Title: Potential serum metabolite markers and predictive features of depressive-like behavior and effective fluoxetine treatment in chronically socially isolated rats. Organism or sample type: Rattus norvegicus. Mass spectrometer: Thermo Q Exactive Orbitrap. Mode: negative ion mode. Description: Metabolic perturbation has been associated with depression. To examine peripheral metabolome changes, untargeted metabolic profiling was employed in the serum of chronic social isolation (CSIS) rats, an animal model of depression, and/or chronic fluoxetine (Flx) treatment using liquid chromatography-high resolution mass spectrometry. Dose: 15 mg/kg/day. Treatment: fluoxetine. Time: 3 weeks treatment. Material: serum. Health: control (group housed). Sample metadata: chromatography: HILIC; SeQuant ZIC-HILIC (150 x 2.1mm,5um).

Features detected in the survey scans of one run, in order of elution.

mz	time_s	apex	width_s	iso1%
405.2129	264	2.8e4	20	-
138.0321	264	2.5e4	36	-
215.0427	264	2.5e4	17	-
97.0053	264	1.2e4	13	-
400.0981	264	1.1e4	23	-
227.9977	268	2.8e5	17	10
711.2997	268	1.8e5	17	42
390.0678	268	1.3e5	17	-
233.0477	268	1.2e5	33	-
335.1348	268	1.1e5	17	-
297.1190	268	9.8e4	13	-
296.9797	268	6.4e4	17	-
166.0518	268	4.6e4	56	-
151.0410	268	4.2e4	27	-
287.0902	268	3.6e4	17	-
733.2808	268	3.2e4	13	38
429.9906	268	2.9e4	13	-
725.2789	268	2.3e4	20	-
80.9646	268	2.1e4	37	-
195.0339	268	1.6e4	43	-
540.0815	271	5.2e5	17	26
203.0376	271	4.4e5	40	7
176.0573	271	1.7e5	20	-
225.9855	271	1.2e5	20	-
303.0180	271	6.9e4	20	-
581.3329	271	4.3e4	17	-
246.0077	271	3.9e4	17	-
363.0490	271	3.8e4	13	-
433.0558	271	2.6e4	13	-
211.0288	271	1.2e4	17	-
91.0043	274	3.8e5	23	-
73.0296	274	2.2e5	100	-
399.0504	274	1.3e5	23	12
239.0776	274	9.7e4	17	-
409.0233	274	5.3e4	27	-
548.1438	274	4.7e4	17	-
229.0486	274	4.6e4	13	-
389.0661	274	4.4e4	17	-
441.0070	274	4.1e4	17	-
279.9895	274	3.9e4	27	-
232.0509	274	3.2e4	33	-
89.0355	274	3.0e4	39	-
794.3434	274	2.9e4	20	57
360.0393	274	1.9e4	20	-
179.8834	274	1.6e4	27	-
645.1140	274	1.6e4	23	-
309.9699	274	1.4e4	20	-
211.9946	278	4.1e5	20	-
134.8959	278	3.4e5	30	-
86.0001	278	2.9e5	40	-
79.9569	278	2.5e5	20	-
219.0322	278	1.6e5	37	11
66.0097	278	1.2e5	43	-
202.0413	278	1.1e5	40	-
79.9553	278	7.6e4	23	-
136.8928	278	7.4e4	40	-
80.9655	278	6.8e4	13	-
212.0197	278	6.7e4	23	-
205.0722	278	5.1e4	23	-
150.9989	278	4.3e4	245	-
135.8959	278	3.2e4	40	-
93.0101	278	3.2e4	17	-
718.5208	278	2.8e4	23	-
132.9014	278	2.7e4	20	-
736.1356	278	2.5e4	13	-
257.0436	278	2.2e4	13	-
169.8348	278	2.1e4	17	-
96.9607	278	2.0e4	53	-
145.0154	278	1.8e4	46	-
268.9206	278	1.3e4	59	-
167.8377	278	1.3e4	20	-
81.9526	278	9.9e3	13	-
655.0485	281	5.4e5	20	28
442.0383	281	4.7e5	20	17
229.9766	281	3.4e5	23	9
132.0466	281	3.3e5	20	-
79.9572	281	2.3e5	20	-
638.0220	281	1.5e5	20	29
496.2736	281	1.5e5	37	29
160.8430	281	1.2e5	23	-
162.8401	281	1.1e5	23	-
345.0551	281	8.7e4	20	-
388.0346	281	8.6e4	23	21
74.6775	281	6.8e4	17	-
327.0445	281	6.7e4	17	-
470.0695	281	5.3e4	27	-
709.2839	281	5.2e4	27	51
310.1158	281	5.0e4	17	-
491.0796	281	4.9e4	20	-
218.0360	281	4.8e4	37	-
541.1610	281	4.3e4	13	-
504.9685	281	4.0e4	13	-
152.0363	281	3.7e4	27	-
210.9946	281	3.3e4	17	-
466.0446	281	2.8e4	17	-
187.8619	281	2.7e4	37	-
885.0854	281	2.6e4	13	-
398.9356	281	2.5e4	27	-
131.0386	281	1.6e4	17	-
289.0381	281	1.5e4	33	-
618.2226	281	1.5e4	27	-
510.0714	281	1.5e4	20	-
521.9945	281	1.3e4	17	-
137.8930	281	1.1e4	40	-
122.8996	281	1.1e4	50	-
211.9212	284	7.2e4	20	-
108.0468	284	5.0e4	20	-
164.8370	284	5.0e4	23	-
677.0302	284	4.8e4	27	36
115.0162	284	3.3e4	13	-
442.9858	284	2.9e4	13	-
150.0206	284	2.4e4	20	-
660.0040	284	2.3e4	17	-
125.8744	284	2.1e4	17	-
658.0120	284	2.1e4	13	-
498.1010	284	1.9e4	27	-
194.0830	284	1.5e4	37	-
134.8986	284	1.5e4	20	-
165.0566	284	9.4e3	43	-
563.0547	288	4.4e5	17	27
446.9937	288	3.3e5	30	18
137.0368	288	2.5e5	17	9
387.0505	288	1.6e5	17	-
431.0768	288	5.2e4	13	-
445.0015	288	4.7e4	20	-
242.0130	288	3.6e4	17	-
93.0466	288	3.3e4	13	-
462.9675	288	3.2e4	27	-
299.0770	291	8.3e4	20	-
340.0107	291	3.7e4	17	-
269.9609	291	3.4e4	37	-
293.1240	291	3.1e4	36	-
466.9835	291	2.0e4	13	-
567.3168	291	1.9e4	20	-
218.0674	294	9.7e4	20	-
296.9797	294	9.3e4	17	-
246.9917	294	6.5e4	20	-
209.0674	294	5.9e4	43	-
199.0386	294	5.6e4	43	-
294.1017	294	5.4e4	20	-
173.0575	294	3.7e4	33	-
206.0135	294	1.8e4	13	-
90.0313	294	1.6e4	23	-
353.2001	294	1.2e4	73	-
261.0785	294	1.0e4	13	-
134.0485	298	2.0e5	16	-
130.0521	298	1.1e5	46	-
107.0248	298	3.8e4	53	-
93.0101	298	3.1e4	23	-
115.0050	298	3.0e4	13	-
114.0209	298	2.3e4	90	-
720.1299	298	1.0e4	13	-
133.0127	298	1.0e4	20	-
465.9884	298	9.2e3	20	-
86.0001	301	2.4e5	16	-
248.0775	301	5.5e4	16	-
259.0181	301	3.7e4	16	-
220.9766	301	3.7e4	23	-
156.0313	301	2.7e4	26	-
277.0828	301	2.5e4	20	-
247.0434	301	1.5e4	30	-
277.0737	301	1.4e4	36	-
112.0417	301	1.3e4	30	-
146.9842	301	1.0e4	30	-
373.1138	301	9.4e3	26	-
230.9971	304	3.8e5	23	10
185.0230	304	1.7e5	30	6
195.0517	304	1.4e5	57	-
146.9671	304	8.9e4	33	-
323.0705	304	7.3e4	20	14
553.3016	304	6.6e4	20	32
131.0361	304	5.9e4	30	-
63.7466	304	5.5e4	23	-
176.0183	304	5.0e4	20	-
189.9977	304	3.9e4	33	-
263.0581	304	3.6e4	36	-
233.0282	304	3.4e4	33	-
405.2129	304	2.5e4	33	-
211.0465	304	2.2e4	63	-
260.0021	304	2.2e4	33	-
386.0660	304	2.0e4	36	-
232.0832	304	1.9e4	20	-
258.9819	304	1.6e4	16	-
187.0081	304	1.5e4	23	-
252.9786	304	1.3e4	13	-
164.9758	304	1.2e4	50	-
531.8541	304	1.2e4	20	-
176.9944	304	1.1e4	33	-
71.0139	307	9.0e4	26	-
254.9929	307	7.3e4	23	-
188.0031	307	5.4e4	20	-
212.0417	307	2.7e4	30	-
200.0030	307	1.8e4	13	-
352.1434	307	1.5e4	36	-
423.1294	307	1.3e4	36	-
217.0333	307	1.3e4	23	-
325.0962	307	1.3e4	20	-
162.0239	307	1.2e4	16	-
378.1592	307	1.2e4	46	-
88.0411	307	9.1e3	26	-
306.1018	307	8.4e3	33	-
335.1096	311	2.1e5	16	19
351.1045	311	2.0e5	16	13
265.0828	311	9.5e4	16	15
145.0630	311	7.6e4	20	-
199.8057	311	6.9e4	53	-
433.1576	311	6.8e4	16	-
421.1104	311	2.0e4	13	-
188.0702	311	1.8e4	16	-
417.1764	311	1.7e4	20	-
150.0362	311	1.6e4	83	-
164.0656	311	1.4e4	63	-
347.1344	311	9.8e3	26	-
102.0207	311	9.7e3	26	-
310.1330	311	9.5e3	30	-
378.1157	311	9.4e3	13	-
90.0196	311	9.3e3	36	-
91.0043	314	5.3e5	33	-
86.0001	314	4.2e5	44	-
157.0283	314	3.8e5	16	-
103.0411	314	3.2e5	50	-
167.0570	314	3.1e5	13	-
235.0634	314	1.9e5	16	-
219.0685	314	1.8e5	16	-
132.0314	314	1.7e5	26	5
92.0351	314	1.7e5	46	-
197.8086	314	1.6e5	50	-
178.8813	314	1.4e5	13	-
66.0097	314	1.4e5	16	-
159.0254	314	1.3e5	13	-
250.0682	314	1.3e5	23	-
133.0519	314	1.2e5	50	7
195.8114	314	1.2e5	53	-
176.0290	314	1.0e5	36	17
83.0255	314	9.6e4	163	-
240.9791	314	8.7e4	13	-
308.1098	314	8.6e4	23	-
458.0875	314	8.5e4	16	-
125.0732	314	6.8e4	20	-
162.9834	314	6.5e4	106	-
305.0335	314	6.2e4	23	-
93.0101	314	6.0e4	16	-
188.9503	314	6.0e4	110	-
234.0670	314	5.3e4	16	-
365.1200	314	5.3e4	16	-
180.8797	314	4.7e4	13	-
138.0320	314	4.4e4	67	-
223.0497	314	4.4e4	16	-
186.0416	314	3.9e4	36	-
169.0628	314	3.9e4	20	-
201.0233	314	3.8e4	16	-
272.0500	314	3.7e4	20	-
127.0526	314	3.4e4	20	-
204.0881	314	2.9e4	40	-
122.0009	314	2.8e4	110	-
143.0836	314	2.6e4	20	-
134.0008	314	2.5e4	64	-
236.0601	314	2.4e4	16	-
458.1236	314	2.3e4	26	-
408.9794	314	2.2e4	13	-
330.0920	314	2.0e4	16	-
303.0724	314	1.8e4	33	-
406.9822	314	1.3e4	13	-
225.0464	314	1.3e4	20	-
98.9078	314	1.2e4	33	-
400.0821	314	1.2e4	20	-
348.1125	314	1.2e4	40	-
109.0421	314	1.2e4	23	-
395.1317	314	1.0e4	23	-
138.9718	314	8.9e3	33	-
185.0133	317	2.2e5	16	-
411.1076	317	9.7e4	16	23
438.1268	317	5.8e4	16	-
211.0830	317	5.6e4	16	-
234.0080	317	5.1e4	16	-
421.1363	317	4.7e4	16	-
218.0722	317	4.5e4	16	-
249.0789	317	3.6e4	13	-
263.0773	317	3.6e4	20	-
168.0159	317	3.2e4	73	-
269.1141	317	2.8e4	20	-
337.0388	317	2.7e4	27	-
183.0418	317	2.6e4	23	-
255.0886	317	2.5e4	30	-
94.9259	317	2.4e4	30	-
297.0617	317	2.1e4	50	-
240.0285	317	2.1e4	13	-
230.0674	317	2.1e4	20	-
539.2852	317	2.0e4	20	-
121.9453	317	1.7e4	36	-
124.9727	317	1.4e4	57	-
204.0706	317	1.4e4	54	-
323.0597	317	1.3e4	16	-
262.0753	317	1.3e4	13	-
377.1458	317	1.2e4	23	-
221.9031	317	1.0e4	26	-
119.0402	317	9.7e3	13	-
383.0807	317	8.9e3	30	-
117.0207	321	3.7e5	53	-
119.9482	321	5.3e4	40	-
162.9791	321	3.1e4	43	-
195.0339	321	2.0e4	93	-
481.1575	321	1.4e4	13	-
127.0412	321	8.9e3	33	-
456.0721	324	6.7e4	17	-
197.0462	324	6.1e4	27	-
277.0022	327	4.6e5	27	9
521.0715	327	6.4e4	17	26
293.1103	327	4.3e4	20	-
431.1419	327	3.6e4	17	-
341.0796	327	3.2e4	20	-
206.0499	327	2.3e4	34	-
294.0650	327	2.2e4	20	-
102.9579	327	1.9e4	57	-
291.0983	327	1.8e4	13	-
489.1835	327	1.6e4	13	-
120.9978	327	1.5e4	34	-
297.1528	327	1.2e4	80	-
230.1149	330	4.8e5	20	12
111.0214	330	3.5e5	20	6
110.0261	330	3.1e5	13	-
363.1045	330	2.5e5	17	17
472.0664	330	2.1e5	20	21
152.0363	330	1.7e5	17	-
375.1298	330	1.4e5	20	18
160.8430	330	9.2e4	27	-
244.0596	330	8.6e4	17	-
162.8402	330	8.3e4	33	-
148.0416	330	5.7e4	20	-
390.0976	330	5.3e4	17	-
361.0884	330	4.8e4	17	-
311.0496	330	4.7e4	17	-
280.9503	330	3.9e4	13	-
365.0661	330	3.9e4	13	-
92.9287	330	3.8e4	33	-
82.0303	330	3.7e4	20	-
124.0417	330	3.6e4	13	-
280.0360	330	3.4e4	13	-
371.0056	330	3.3e4	17	-
289.0829	330	3.2e4	13	-
153.0316	330	3.2e4	17	-
187.8618	330	2.9e4	23	-
418.1106	330	2.7e4	20	-
357.0554	330	2.6e4	17	-
69.7611	330	2.3e4	13	-
145.0419	330	2.0e4	27	-
282.9473	330	1.8e4	13	-
555.2380	330	1.7e4	13	-
189.8588	330	1.7e4	30	-
407.1308	330	1.4e4	17	-
129.0400	330	1.3e4	67	-
145.9247	330	1.2e4	43	-
331.0783	334	2.9e5	17	13
487.1317	334	2.6e5	17	-
200.0572	334	1.9e5	17	-
140.0365	334	1.5e5	17	-
419.0945	334	1.1e5	20	17
122.0260	334	1.1e5	17	-
513.1360	334	1.1e5	14	-
133.0519	334	1.0e5	97	-
523.1081	334	1.0e5	17	-
404.9663	334	9.3e4	17	-
244.0286	334	8.4e4	17	-
474.1842	334	7.9e4	17	-
402.1154	334	7.3e4	14	-
406.9634	334	6.8e4	24	-
150.0240	334	5.8e4	20	-
367.0450	334	5.6e4	24	-
495.1171	334	5.1e4	10	-
373.0022	334	4.2e4	13	-
393.1156	334	3.9e4	20	-
60.7667	334	3.8e4	17	-
525.1049	334	3.7e4	13	-
307.9693	334	3.4e4	20	-
408.9605	334	3.1e4	17	-
357.0745	334	3.0e4	20	-
187.1096	334	3.0e4	24	-
151.0411	334	2.9e4	30	-
391.0996	334	2.4e4	17	-
569.2534	334	2.2e4	10	-
297.9560	334	1.8e4	14	-
509.2176	334	1.8e4	20	-
536.2095	337	2.8e5	14	25
424.1033	337	2.2e5	14	-
269.0667	337	2.1e5	17	14
475.0662	337	1.2e5	14	-
152.9987	337	6.7e4	14	-
758.3555	337	5.1e4	14	-
485.9776	337	5.0e4	10	-
505.0769	337	4.6e4	17	-
380.1747	337	3.9e4	43	-
445.0672	337	3.9e4	14	-
123.9722	337	3.4e4	17	-
135.0307	337	1.9e4	31	-
194.9612	337	1.7e4	27	-
191.9946	337	1.5e4	83	-
111.0101	337	1.4e4	24	-
160.0414	341	4.8e5	20	-
91.0043	341	4.4e5	24	-
261.0073	341	3.1e5	20	8
